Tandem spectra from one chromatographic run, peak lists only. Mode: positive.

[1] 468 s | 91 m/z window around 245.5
(137.9610,29);(141.9554,46);(149.0206,48);(182.9591,66);(205.0840,39);(207.0294,40);
(214.9128,19);(217.1032,37);(218.8621,19);(223.0616,86);(223.9868,48);(224.0636,18);
(230.8866,27);(236.8301,21);(239.0858,20);(246.8582,100);(258.8814,34);(267.0573,25);
(267.1684,18);(279.1542,47);(281.0488,43);(287.8871,36)

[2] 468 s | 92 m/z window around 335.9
(246.8595,13);(258.8590,9);(259.8651,11);(272.8755,12);(277.8581,6);(281.0482,100);
(282.0495,26);(283.0462,13);(287.8842,7);(297.0799,56);(298.0778,16);(299.0714,25);
(299.8837,9);(300.0652,8);(300.8796,16);(301.1385,38);(308.0880,14);(313.9005,20);
(318.8853,7);(341.8992,9);(355.0651,7);(371.0970,9)

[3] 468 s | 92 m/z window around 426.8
(136.0737,25);(173.1253,74);(201.1202,31);(413.2038,18);(421.8154,35);(422.1499,22);
(434.2119,65);(434.5469,36);(439.5373,19);(441.7939,24);(456.2424,39);(468.9666,22);
(469.2093,26);(469.4608,53);(469.7160,23);(472.9546,100);(473.2061,88);(473.4592,55);
(473.7087,20);(474.2520,32);(550.7612,34);(639.7767,18)

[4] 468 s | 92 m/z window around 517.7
(173.1254,10);(371.7927,14);(413.8052,9);(439.8014,13);(441.7976,100);(442.7974,42);
(443.7990,21);(445.7925,42);(446.7925,12);(447.7932,6);(449.7862,11);(454.8333,6);
(456.2432,7);(459.8070,21);(460.8073,8);(476.9547,12);(477.2116,13);(477.4457,6);
(482.8256,15);(483.8264,8);(486.8223,6);(490.2472,20)

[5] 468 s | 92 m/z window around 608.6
(173.1261,100);(182.0787,19);(201.1207,53);(283.1256,19);(456.2414,26);(474.2518,15);
(490.2462,17);(555.3086,16);(612.2943,15);(617.6255,21);(617.9604,16);(656.3567,22);
(755.4247,26);(773.4347,14);(817.8878,16);(825.8782,76);(826.3796,57);(826.8793,25);
(833.8647,17);(834.3658,14);(1040.4858,26);(1062.4650,21)

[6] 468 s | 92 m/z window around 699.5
(173.1252,100);(201.1204,48);(283.1223,20);(357.1735,26);(438.2357,19);(456.2413,25);
(490.2462,49);(630.3397,14);(638.3474,16);(656.2365,16);(656.3573,59);(658.7971,26);
(659.2943,29);(662.3048,28);(664.3039,17);(665.3074,15);(674.3665,31);(675.3649,21);
(682.3282,22);(690.3632,36);(828.3367,23);(1040.4922,22)

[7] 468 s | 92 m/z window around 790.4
(339.1634,16);(357.1742,21);(369.2104,23);(438.2307,43);(456.2421,67);(474.2527,28);
(537.2996,19);(539.2773,30);(555.3105,44);(557.2889,19);(573.3203,24);(620.3357,20);
(638.3483,100);(639.3497,33);(656.3576,88);(657.3594,28);(674.3682,16);(737.4175,73);
(738.4186,29);(755.4272,89);(756.4272,33);(773.4354,26)

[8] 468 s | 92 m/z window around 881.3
(456.2426,15);(555.3087,8);(638.3467,14);(656.3586,17);(737.4182,15);(755.4278,29);
(756.4304,11);(773.4377,8);(917.9499,11);(918.4518,10);(925.9376,43);(926.4390,37);
(926.9439,16);(928.9460,24);(929.4470,21);(929.9456,9);(1022.4763,9);(1040.4911,100);
(1041.4932,47);(1042.4937,15);(1062.4681,24);(1063.4711,12)

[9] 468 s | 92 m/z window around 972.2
(173.1248,9);(456.2429,10);(847.9106,8);(917.9155,10);(918.4212,13);(925.9305,12);
(926.4365,9);(928.9403,11);(929.4467,100);(929.9462,54);(930.4462,19);(933.9186,18);
(934.4261,17);(934.9219,10);(936.9297,16);(937.4266,17);(937.9348,9);(939.9352,26);
(940.4399,26);(940.9355,11);(1040.4795,22);(1041.4880,11)

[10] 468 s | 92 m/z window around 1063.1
(444.2417,2);(454.2262,2);(472.2346,2);(612.2943,3);(630.3065,2);(740.3527,3);
(758.3630,5);(759.3694,2);(841.3990,3);(842.4026,2);(859.4106,5);(860.4142,2);
(1004.4621,2);(1005.4673,2);(1022.4700,8);(1023.4689,6);(1024.4771,2);(1040.4882,100);
(1041.4917,48);(1042.4926,15);(1043.4858,3);(1062.4625,2)

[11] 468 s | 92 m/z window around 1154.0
(456.2360,12);(553.2845,11);(656.3564,14);(755.4233,10);(889.7396,11);(898.3142,11);
(926.4556,11);(936.2325,10);(940.4465,10);(944.2496,13);(952.7205,11);(981.2631,13);
(1010.2247,12);(1123.5438,12);(1139.5450,100);(1139.6091,15);(1140.5419,36);(1140.5693,23);
(1140.6101,10);(1141.5406,14);(1141.5781,13);(1183.6235,10)

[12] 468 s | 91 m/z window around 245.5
(137.9627,29);(141.9556,36);(149.0202,56);(154.9995,21);(182.9597,78);(190.9358,23);
(205.0827,40);(207.0305,49);(208.9418,31);(214.9134,26);(217.1046,49);(223.0598,100);
(223.9844,54);(224.1256,20);(230.8862,21);(239.0860,29);(246.8596,23);(258.8827,19);
(267.0591,34);(275.8874,17);(279.1556,65);(281.0487,58)

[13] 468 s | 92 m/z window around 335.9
(254.8650,5);(258.8593,9);(258.8776,5);(259.8646,5);(272.8719,8);(281.0469,100);
(282.0480,32);(283.0442,19);(297.0778,72);(298.0786,19);(299.0640,23);(300.0578,5);
(300.8755,13);(301.1393,43);(302.1384,7);(308.0846,11);(313.9003,14);(341.0924,6);
(341.8985,6);(355.0671,11);(371.0943,14);(371.3149,7)

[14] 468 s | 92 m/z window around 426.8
(136.0730,32);(173.1257,48);(201.1200,14);(416.4932,14);(417.1623,18);(421.8171,100);
(422.1536,65);(422.4874,30);(427.1413,28);(432.5334,14);(434.2102,62);(434.5434,42);
(439.5406,21);(456.2416,15);(469.2073,15);(472.9532,42);(473.2050,45);(473.4587,20);
(474.2495,18);(550.6911,15);(550.7615,32);(551.2580,16)

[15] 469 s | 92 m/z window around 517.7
(173.1236,16);(371.7910,21);(404.7897,11);(413.8075,9);(417.7967,8);(439.8005,12);
(441.7974,100);(442.8020,36);(443.7968,28);(445.7909,88);(446.7942,28);(447.7962,14);
(449.7885,30);(458.8243,10);(459.8101,17);(460.8081,8);(463.8091,14);(476.9524,10);
(482.8225,10);(483.8243,10);(486.8210,12);(490.2463,39)

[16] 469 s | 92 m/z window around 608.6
(173.1253,100);(182.0781,21);(201.1201,56);(263.1360,65);(283.1246,19);(456.2397,29);
(474.2510,18);(490.2469,37);(555.3078,17);(573.3198,18);(617.6237,19);(656.3541,25);
(755.4211,34);(773.4357,18);(817.8873,18);(825.8759,87);(826.3759,68);(826.8781,30);
(833.8601,18);(963.3594,32);(1040.4860,27);(1062.4635,22)

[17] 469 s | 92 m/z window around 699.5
(173.1253,99);(201.1193,54);(456.2417,52);(490.2456,100);(491.2505,28);(582.2449,23);
(591.1899,23);(598.6733,26);(636.2057,24);(638.3532,28);(642.2997,27);(656.3552,43);
(658.2960,24);(658.7987,53);(659.3068,52);(659.8013,27);(665.3152,29);(674.3663,35);
(682.3293,27);(690.3619,47);(745.4008,22);(1175.5548,26)

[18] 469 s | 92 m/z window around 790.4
(201.1180,25);(270.1427,21);(357.1747,26);(369.2061,29);(438.2307,39);(456.2412,77);
(457.2398,21);(474.2507,29);(521.2644,21);(539.2774,44);(555.3077,44);(557.2933,21);
(620.3333,22);(638.3470,100);(639.3458,28);(656.3541,92);(657.3582,26);(737.4129,82);
(738.4133,33);(755.4214,92);(756.4252,45);(773.4379,28)

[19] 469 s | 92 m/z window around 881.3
(456.2410,16);(474.2519,8);(555.3076,8);(638.3452,14);(656.3557,17);(737.4133,15);
(755.4258,29);(756.4280,10);(773.4384,9);(917.9467,9);(918.4507,9);(925.9353,40);
(926.4360,36);(926.9379,18);(928.9417,20);(929.4422,20);(1022.4681,9);(1040.4856,100);
(1041.4907,47);(1042.4921,15);(1062.4639,24);(1063.4685,12)

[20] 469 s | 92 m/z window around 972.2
(173.1247,10);(357.1745,9);(456.2413,10);(656.3557,9);(806.8460,9);(809.8557,9);
(913.4584,17);(918.4260,10);(926.4340,9);(928.9464,9);(929.4442,100);(929.9417,57);
(930.4517,16);(933.9111,11);(934.4203,10);(936.9188,15);(937.4244,16);(939.9370,26);
(940.4336,24);(940.9416,11);(1040.4838,24);(1041.4855,13)

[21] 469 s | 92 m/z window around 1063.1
(341.1400,2);(359.1591,3);(444.2446,3);(454.2249,3);(472.2369,4);(612.2948,4);
(630.3055,3);(682.3372,2);(740.3502,5);(758.3681,6);(759.3705,2);(841.4016,3);
(859.4084,5);(1004.4586,2);(1022.4751,7);(1023.4742,7);(1024.4651,2);(1040.4856,100);
(1041.4888,46);(1042.4850,14);(1043.4980,5);(1062.4741,3)

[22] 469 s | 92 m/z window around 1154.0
(729.3864,50);(825.8618,48);(855.2858,54);(879.2408,71);(918.7640,52);(932.2985,49);
(935.2403,47);(941.4666,64);(944.3333,95);(950.2714,66);(956.3297,52);(980.2542,52);
(980.3610,56);(990.2045,47);(1011.2418,47);(1045.2393,58);(1139.5411,66);(1139.5768,92);
(1140.5464,100);(1140.5809,46);(1141.5648,60);(1164.3839,57)

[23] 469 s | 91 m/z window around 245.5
(137.9627,24);(141.9567,38);(149.0203,61);(154.9988,22);(182.9587,71);(190.9355,30);
(205.0836,47);(207.0289,37);(208.9431,22);(214.9118,34);(217.1048,56);(223.0603,100);
(223.9847,66);(225.0502,23);(230.8860,30);(239.0855,29);(246.8575,27);(258.8809,23);
(267.0609,36);(269.9564,20);(279.1563,61);(281.0469,51)

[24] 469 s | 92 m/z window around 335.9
(258.8605,8);(272.8735,10);(281.0472,100);(282.0483,31);(283.0452,16);(295.8881,6);
(297.0793,64);(298.0811,18);(298.8698,5);(299.0657,24);(299.8880,6);(300.0598,5);
(300.8674,6);(301.1374,33);(302.1439,6);(308.0876,12);(313.9038,14);(331.9140,5);
(354.9270,5);(355.0641,7);(371.0999,12);(371.3124,6)

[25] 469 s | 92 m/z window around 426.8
(120.0781,8);(136.0733,36);(173.1252,23);(201.1202,8);(416.4926,15);(416.8210,12);
(417.1559,18);(417.4927,9);(421.8173,100);(422.1512,64);(422.4875,24);(422.8220,7);
(427.1385,27);(427.4706,13);(434.2113,28);(434.5476,12);(445.7879,9);(472.9512,9);
(473.2084,9);(550.6882,20);(550.7578,24);(551.1915,12)

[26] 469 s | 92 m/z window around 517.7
(173.1256,9);(371.7902,33);(404.7875,10);(413.8029,9);(417.7999,10);(439.8040,17);
(441.7966,100);(442.7999,35);(443.7956,28);(444.7968,9);(445.7924,88);(446.7892,23);
(447.7872,11);(449.7867,31);(458.8242,9);(459.8127,20);(460.8067,9);(463.8073,15);
(482.8290,16);(486.8219,17);(490.2448,43);(491.2470,11)

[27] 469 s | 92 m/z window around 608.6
(136.0729,12);(173.1251,52);(201.1197,30);(263.1363,100);(264.1381,14);(283.1242,10);
(456.2393,16);(490.2464,28);(555.3068,11);(624.2402,14);(632.2234,20);(632.7213,13);
(656.3531,13);(755.4219,19);(825.8745,41);(826.3766,35);(826.8764,15);(963.3604,47);
(964.3640,21);(965.3643,11);(1040.4796,15);(1062.4633,11)

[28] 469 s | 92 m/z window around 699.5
(120.0770,34);(129.1004,33);(173.1243,95);(201.1181,56);(490.2444,100);(491.2538,34);
(554.7363,33);(591.1873,39);(597.6752,40);(598.6659,69);(614.6717,37);(651.1975,33);
(656.3470,36);(658.7957,53);(659.2974,38);(660.2945,42);(661.8145,45);(689.3087,34);
(690.3656,63);(745.3561,36);(786.3646,38);(913.4576,53)

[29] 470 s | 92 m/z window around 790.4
(120.0774,51);(129.0994,28);(201.1198,30);(313.1514,27);(357.1710,30);(369.2152,22);
(438.2254,25);(456.2352,47);(539.2750,26);(573.3190,23);(619.3416,20);(638.3494,61);
(656.3581,49);(737.4218,73);(738.4220,39);(755.4237,100);(756.4284,33);(773.4327,25);
(781.7031,26);(782.0403,28);(1180.5575,44);(1198.5878,31)

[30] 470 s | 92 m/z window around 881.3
(357.1718,9);(438.2309,9);(456.2390,22);(555.3076,10);(573.3165,8);(638.3481,14);
(656.3546,20);(737.4112,16);(755.4220,29);(756.4281,10);(918.4489,8);(925.9331,37);
(926.4379,37);(926.9359,16);(928.9398,20);(929.4437,13);(1022.4691,9);(1040.4840,100);
(1041.4875,53);(1042.4890,15);(1062.4628,28);(1063.4670,12)

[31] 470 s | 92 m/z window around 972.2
(456.2397,16);(513.2600,20);(630.3427,16);(713.3734,18);(812.4474,16);(826.8567,16);
(913.4467,37);(914.4594,22);(915.4263,16);(918.4171,21);(929.4442,100);(929.9464,54);
(930.4495,28);(935.3584,16);(939.9312,26);(940.4335,25);(940.9316,19);(954.4457,18);
(963.3544,19);(1040.4802,50);(1041.4917,18);(1062.4639,16)

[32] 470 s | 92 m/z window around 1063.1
(341.1486,3);(359.1537,2);(444.2405,2);(454.2308,2);(472.2360,3);(612.2976,4);
(630.3056,3);(740.3460,3);(758.3613,5);(769.3680,2);(841.4006,3);(859.4031,6);
(907.7785,3);(1004.4793,2);(1022.4719,7);(1023.4625,5);(1040.4832,100);(1041.4851,59);
(1042.4872,15);(1043.4839,4);(1061.0100,3);(1061.5001,2)

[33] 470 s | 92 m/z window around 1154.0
(537.2936,29);(619.3442,31);(628.3132,33);(785.3791,40);(816.3641,33);(857.4197,46);
(911.8861,32);(957.4835,39);(962.2610,39);(963.3386,37);(1021.3871,28);(1027.2910,34);
(1042.5419,32);(1056.4476,38);(1117.5072,48);(1121.5636,30);(1139.5439,100);(1140.5372,45);
(1140.5626,30);(1141.5598,74);(1155.5360,38);(1161.5385,55)

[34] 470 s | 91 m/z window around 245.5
(141.9539,28);(149.0210,51);(154.9997,26);(182.9572,79);(190.9351,25);(201.0045,23);
(205.0814,48);(207.0296,34);(208.9392,28);(214.9139,28);(217.1034,41);(223.0604,100);
(223.9850,61);(224.1259,23);(230.8869,24);(239.0857,32);(246.8608,24);(267.0586,31);
(269.9534,29);(271.9534,27);(279.1549,62);(281.0456,52)

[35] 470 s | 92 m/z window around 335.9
(214.9138,6);(254.8670,5);(258.8572,11);(272.8744,10);(281.0472,100);(282.0469,29);
(283.0431,14);(297.0789,74);(298.0792,22);(299.0649,28);(300.0638,6);(300.8717,7);
(300.8892,5);(301.1373,39);(308.0845,14);(313.9001,11);(341.8991,5);(355.0660,8);
(371.0951,10);(371.3108,6);(378.4960,5);(378.8277,5)

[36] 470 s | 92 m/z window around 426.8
(120.0786,15);(136.0733,40);(173.1265,21);(201.1215,8);(263.1364,9);(416.4934,16);
(416.8217,8);(417.1576,20);(421.8192,100);(422.1508,65);(422.4863,26);(427.1420,30);
(427.4760,15);(427.8030,8);(434.2070,8);(434.5505,9);(441.7979,10);(445.7912,8);
(449.7881,10);(477.1638,9);(550.6963,24);(551.1889,10)

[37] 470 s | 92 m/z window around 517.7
(120.0776,36);(166.0830,22);(173.1252,18);(262.1162,25);(371.7911,31);(441.7971,100);
(442.7982,36);(443.7959,28);(445.7932,87);(446.7915,27);(447.7931,15);(448.2132,16);
(449.7854,35);(459.8127,19);(463.8026,14);(482.8237,13);(486.8220,17);(516.8923,18);
(517.2301,19);(559.2488,15);(624.3665,13);(648.2976,13)

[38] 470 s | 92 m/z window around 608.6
(136.0729,12);(173.1251,27);(201.1192,17);(263.1365,100);(264.1388,15);(456.2388,9);
(490.2446,15);(624.2422,14);(624.7382,10);(632.2235,20);(632.7227,13);(755.4246,9);
(800.2947,8);(825.8792,23);(826.3787,19);(945.3429,10);(946.3459,10);(963.3577,44);
(964.3651,20);(965.3652,9);(1040.4813,9);(1062.4626,9)

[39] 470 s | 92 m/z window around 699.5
(120.0787,61);(129.0982,100);(173.1278,47);(189.0820,41);(201.1191,44);(292.1264,56);
(490.2439,64);(591.1949,41);(598.6688,62);(612.6729,47);(618.1486,43);(619.3420,64);
(636.1945,47);(650.6773,67);(658.6830,53);(661.5729,68);(690.3627,47);(699.3544,38);
(721.3297,42);(828.8740,43);(905.4227,40);(1016.4059,45)

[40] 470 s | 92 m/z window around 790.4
(120.0786,92);(129.0992,14);(136.0734,15);(166.0829,24);(313.1509,47);(331.1936,25);
(522.2859,12);(624.3651,32);(638.3472,12);(656.3503,13);(664.3293,12);(673.3338,12);
(737.4492,29);(755.8666,24);(756.3698,24);(852.4745,15);(1111.5533,14);(1180.5637,100);
(1181.5614,65);(1182.5730,25);(1198.5823,75);(1199.5933,55)

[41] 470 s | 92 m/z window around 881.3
(438.2343,9);(456.2421,15);(555.3149,9);(573.3171,8);(638.3442,13);(656.3560,17);
(737.4151,14);(738.4188,8);(755.4254,28);(756.4229,10);(773.4338,9);(925.9300,29);
(926.4340,26);(926.9304,11);(928.9396,10);(929.4443,12);(1022.4765,13);(1040.4824,100);
(1041.4871,50);(1042.4905,18);(1062.4692,18);(1063.4740,14)

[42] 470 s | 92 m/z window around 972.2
(230.1453,33);(414.1978,40);(513.2577,73);(713.3810,83);(740.3539,35);(812.4440,31);
(818.3721,36);(830.3575,35);(913.4539,85);(929.4429,78);(929.9658,37);(930.4395,33);
(937.4229,44);(940.4136,31);(954.4255,33);(955.4384,32);(1022.4689,35);(1023.4915,42);
(1040.4785,100);(1041.4923,42);(1060.5354,34);(1062.4592,47)

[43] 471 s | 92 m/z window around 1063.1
(136.0717,7);(283.1386,5);(529.2553,6);(685.3435,5);(717.3048,5);(758.3607,9);
(819.4020,7);(856.3989,5);(859.4117,5);(890.2764,6);(895.4655,6);(1023.4780,5);
(1040.4827,100);(1041.4847,53);(1042.4717,14);(1042.5116,9);(1061.5059,7);(1062.0099,6);
(1062.4602,6);(1062.5333,5);(1095.5125,14);(1109.5031,5)

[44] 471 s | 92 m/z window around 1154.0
(881.5738,26);(902.4351,26);(932.5059,22);(938.5125,22);(951.8646,29);(1040.4736,35);
(1073.4565,24);(1089.4186,39);(1102.5084,22);(1114.5084,22);(1117.4922,100);(1118.4540,26);
(1119.5082,25);(1122.5248,27);(1133.4749,33);(1134.5077,39);(1135.5105,36);(1139.5455,29);
(1144.4824,22);(1180.6028,26);(1198.6030,26);(1199.6050,29)

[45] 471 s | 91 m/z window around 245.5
(137.9605,25);(141.9559,32);(149.0192,58);(154.9998,23);(182.9585,81);(190.9358,23);
(205.0827,43);(207.0318,41);(208.9409,21);(214.9152,28);(217.1020,52);(223.0616,100);
(223.9848,53);(230.8858,24);(239.0860,23);(246.8605,20);(258.8824,23);(267.0599,29);
(269.9521,20);(275.8846,19);(279.1555,68);(281.0452,59)

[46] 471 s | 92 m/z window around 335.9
(173.1263,17);(258.8614,9);(272.8762,9);(281.0473,100);(282.0477,29);(283.0465,15);
(297.0793,71);(298.0791,21);(299.0680,28);(300.8729,8);(301.1386,39);(308.0841,11);
(313.9018,11);(355.0656,11);(371.0992,10);(373.8329,8);(378.4908,44);(378.8242,26);
(379.1557,12);(383.8207,18);(467.1740,13);(467.6704,9)

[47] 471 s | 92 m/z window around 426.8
(120.0782,40);(136.0732,27);(173.1249,35);(201.1234,14);(261.1569,15);(287.1668,19);
(331.1944,45);(371.7914,13);(383.8134,15);(387.9270,62);(388.1772,48);(388.4239,16);
(392.2479,33);(417.1587,14);(421.8183,100);(422.1483,60);(428.2475,16);(448.2169,17);
(449.7815,14);(512.7000,14);(561.2225,70);(561.7242,31)

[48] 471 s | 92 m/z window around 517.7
(120.0783,70);(166.0834,48);(173.1254,23);(201.1201,21);(205.0934,23);(262.1154,59);
(428.2463,23);(441.7989,41);(445.7910,36);(448.2157,44);(511.5697,22);(511.9023,17);
(516.9031,100);(517.2353,88);(517.5668,35);(522.2220,22);(548.2568,33);(559.2498,43);
(559.7494,24);(624.3673,40);(648.2991,33);(917.3809,23)

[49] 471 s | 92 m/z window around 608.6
(136.0726,13);(173.1250,31);(201.1201,18);(263.1361,100);(264.1390,14);(294.1061,9);
(324.0999,9);(490.2462,10);(567.2305,21);(567.7301,12);(624.2444,16);(624.7448,9);
(632.2251,22);(632.7252,16);(648.2939,9);(825.8726,20);(826.3789,14);(913.4525,13);
(945.3480,11);(963.3653,39);(964.3684,20);(965.3611,10)

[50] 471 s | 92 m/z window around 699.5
(120.0776,100);(129.1003,100);(161.0895,33);(189.0843,34);(263.1363,33);(292.1293,42);
(294.1770,40);(328.1523,45);(427.2085,31);(490.2443,49);(604.6401,37);(619.3484,43);
(636.6917,33);(651.3210,42);(664.3281,44);(673.3307,48);(674.3382,47);(690.3476,32);
(1162.5741,34);(1174.5619,56);(1180.5537,54);(1199.5895,35)

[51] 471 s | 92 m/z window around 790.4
(120.0785,88);(166.0831,21);(313.1526,48);(331.1944,24);(624.3644,29);(664.3265,17);
(673.3275,15);(737.4492,26);(755.8735,33);(756.3723,26);(762.7030,16);(763.0347,17);
(766.8615,14);(767.3577,12);(852.4756,16);(887.3754,13);(1111.5547,16);(1180.5670,100);
(1181.5657,63);(1182.5717,21);(1198.5908,96);(1199.5940,56)

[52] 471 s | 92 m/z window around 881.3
(357.1761,11);(456.2376,17);(474.2479,11);(638.3434,14);(656.3569,18);(737.4144,21);
(755.4297,26);(756.4279,9);(917.9451,10);(925.9344,43);(926.4393,34);(926.9379,26);
(927.4363,13);(928.9496,28);(929.4431,28);(929.9517,10);(1040.4867,100);(1041.4768,42);
(1041.5094,16);(1042.4896,24);(1062.4730,27);(1063.4789,12)

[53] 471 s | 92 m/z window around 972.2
(396.1856,33);(513.2590,59);(531.2720,34);(630.3386,43);(713.3773,72);(812.4533,46);
(913.4494,99);(913.4846,35);(914.4689,53);(929.4407,100);(939.9424,77);(940.4337,46);
(954.9587,50);(957.4447,42);(957.9482,43);(958.4410,68);(969.4482,41);(979.5055,41);
(1040.4773,47);(1041.4780,67);(1060.5238,57);(1061.5210,38)

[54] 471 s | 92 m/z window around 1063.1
(136.0718,33);(499.2439,22);(517.2578,17);(612.2827,16);(648.3046,28);(685.3465,31);
(717.3229,40);(718.3239,16);(735.3282,20);(798.3868,16);(799.3724,19);(816.3893,38);
(817.3983,24);(834.3910,23);(894.9472,15);(1040.4875,92);(1041.4924,64);(1042.4913,19);
(1077.5005,21);(1095.5051,100);(1096.5370,93);(1097.5339,35)

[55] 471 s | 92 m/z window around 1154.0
(619.3405,14);(931.4099,11);(1028.3857,10);(1035.4247,10);(1087.4792,13);(1088.4939,14);
(1095.4641,16);(1096.4573,12);(1101.4866,11);(1115.4785,31);(1116.4850,17);(1117.4967,100);
(1118.4982,60);(1119.4841,23);(1133.4894,42);(1134.4818,27);(1139.4731,40);(1140.4817,35);
(1143.5383,14);(1144.0570,16);(1144.5627,18);(1180.5597,18)

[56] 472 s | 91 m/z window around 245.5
(137.9606,17);(141.9540,24);(149.0207,54);(182.9582,63);(190.9328,18);(201.0032,21);
(202.0111,18);(205.0830,51);(207.0289,33);(208.9426,27);(213.1452,18);(214.9130,21);
(217.1035,42);(223.0601,100);(223.9855,60);(230.8861,19);(239.0854,32);(246.8590,22);
(267.0595,34);(273.1612,20);(279.1567,70);(281.0485,37)

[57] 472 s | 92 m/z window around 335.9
(173.1265,33);(201.1186,8);(281.0466,68);(282.0476,18);(283.0446,10);(297.0784,49);
(298.0792,12);(299.0648,15);(301.1381,21);(313.9031,10);(373.1627,22);(373.4963,9);
(373.8250,21);(378.4892,100);(378.8218,50);(379.1586,18);(383.8108,39);(383.9325,12);
(384.1627,22);(384.4239,18);(467.1728,33);(467.6753,12)

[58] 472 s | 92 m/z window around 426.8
(120.0780,43);(173.1256,32);(200.6270,14);(233.1620,19);(261.1559,24);(287.1675,19);
(331.1937,54);(384.1509,19);(384.4294,16);(387.9254,100);(388.1755,62);(388.4243,13);
(391.9262,21);(392.2509,41);(393.2507,15);(428.2459,19);(448.2116,14);(463.1621,16);
(512.6935,22);(513.1961,13);(561.2234,83);(561.7242,50)

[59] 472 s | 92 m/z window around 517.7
(120.0782,67);(166.0833,50);(173.1246,22);(205.0936,23);(262.1159,56);(428.2451,21);
(441.7951,18);(448.2138,46);(511.5661,29);(511.9038,20);(516.8986,100);(517.2352,89);
(517.5671,33);(522.2220,30);(522.5541,24);(548.2569,40);(548.7564,24);(559.2448,48);
(559.7502,26);(624.3656,50);(648.2967,33);(917.3742,27)

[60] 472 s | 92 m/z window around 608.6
(129.0996,24);(136.0724,16);(173.1250,51);(201.1194,31);(263.1354,76);(294.1058,31);
(474.1915,20);(567.2314,100);(567.7302,63);(568.2295,26);(575.2200,30);(581.7642,24);
(582.0165,27);(582.2574,34);(583.2444,19);(688.2899,31);(700.8347,24);(701.3375,20);
(787.3589,30);(913.4544,17);(963.3591,31);(964.3674,17)

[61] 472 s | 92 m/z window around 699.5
(120.0781,100);(129.1004,66);(199.1046,22);(294.1761,32);(331.1969,22);(619.3402,32);
(664.3303,33);(673.3386,31);(673.8286,29);(696.3365,25);(699.3915,39);(701.3320,22);
(707.3156,28);(718.3273,24);(726.3287,31);(737.4551,51);(738.4588,27);(755.8748,41);
(852.4748,27);(1180.5758,48);(1181.5760,24);(1198.5750,31)

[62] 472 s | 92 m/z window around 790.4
(120.0787,83);(129.0998,21);(166.0831,20);(294.1776,16);(313.1538,46);(331.1944,23);
(619.3404,13);(624.3655,30);(664.3267,18);(737.4513,24);(755.8745,36);(756.3762,27);
(762.7032,50);(763.0341,39);(763.3703,24);(852.4764,16);(887.3735,14);(1180.5664,100);
(1181.5688,58);(1182.5687,19);(1198.5907,92);(1199.5919,52)

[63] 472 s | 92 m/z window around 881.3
(438.2311,14);(456.2370,16);(638.3441,22);(656.3611,24);(688.4044,13);(737.4192,13);
(755.4300,31);(820.2642,13);(887.3778,13);(925.9372,39);(926.4346,45);(926.9390,17);
(927.4395,13);(928.9421,40);(929.4363,24);(929.4642,20);(929.9509,20);(1040.4813,100);
(1041.4838,47);(1042.4658,15);(1062.4668,28);(1063.4723,16)

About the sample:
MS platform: TripleTOF 6600
